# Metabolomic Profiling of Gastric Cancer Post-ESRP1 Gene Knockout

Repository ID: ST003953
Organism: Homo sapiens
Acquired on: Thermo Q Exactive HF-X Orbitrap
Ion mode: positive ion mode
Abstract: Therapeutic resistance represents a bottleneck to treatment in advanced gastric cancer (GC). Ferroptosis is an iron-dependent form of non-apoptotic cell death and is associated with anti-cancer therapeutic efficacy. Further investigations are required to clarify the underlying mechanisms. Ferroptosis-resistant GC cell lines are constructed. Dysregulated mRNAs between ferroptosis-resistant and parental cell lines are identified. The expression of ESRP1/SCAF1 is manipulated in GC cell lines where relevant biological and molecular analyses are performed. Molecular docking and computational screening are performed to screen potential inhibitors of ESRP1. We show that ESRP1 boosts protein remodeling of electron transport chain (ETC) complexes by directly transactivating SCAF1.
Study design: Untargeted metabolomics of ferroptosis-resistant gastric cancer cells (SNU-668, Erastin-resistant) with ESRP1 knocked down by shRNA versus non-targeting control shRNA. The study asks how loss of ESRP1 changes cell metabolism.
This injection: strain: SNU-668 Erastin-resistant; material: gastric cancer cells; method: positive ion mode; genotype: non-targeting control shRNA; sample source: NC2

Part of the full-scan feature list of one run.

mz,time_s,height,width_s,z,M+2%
158.049,462,4.5e6,6,-,-
247.956,462,2.7e6,7,-,-
287.014,462,2.3e6,7,-,-
339.237,462,2.2e6,7,-,-
286.018,462,1.9e6,5,-,-
395.865,462,1.4e6,2,-,-
111.550,462,4.5e6,7,-,-
82.552,462,4.3e6,9,-,-
139.018,462,3.7e6,10,-,-
284.021,462,2.5e6,6,-,-
283.019,463,5.8e6,9,-,-
94.063,463,5.6e6,9,-,-
414.305,463,4.1e6,5,-,-
94.052,463,2.1e6,3,-,-
151.049,463,1.4e6,3,-,-
265.252,463,1.4e6,6,-,-
95.048,463,4.8e6,4,-,-
209.052,463,2.0e6,9,-,-
169.026,463,1.8e6,6,-,-
79.018,463,1.6e6,4,-,-
223.939,463,1.5e6,3,-,-
165.070,463,1.3e6,4,-,-
285.016,463,6.9e6,7,-,-
84.067,463,2.0e6,5,-,-
281.266,463,1.7e6,10,-,-
303.034,463,1.4e6,8,-,-
175.069,463,1.3e6,2,-,-
291.007,464,2.9e6,6,-,-
197.079,464,2.3e6,6,-,-
263.236,464,1.4e6,7,-,-
176.032,464,1.4e6,7,-,-
134.042,465,1.2e6,9,-,-
173.141,465,1.1e6,3,-,-
103.054,465,1.0e6,3,-,-
141.010,465,9.4e5,4,-,-
210.952,465,8.9e5,6,-,-
193.062,466,1.6e6,3,-,-
258.997,466,1.0e6,2,-,-
151.044,466,2.4e6,5,-,-
137.021,466,8.2e5,10,-,-
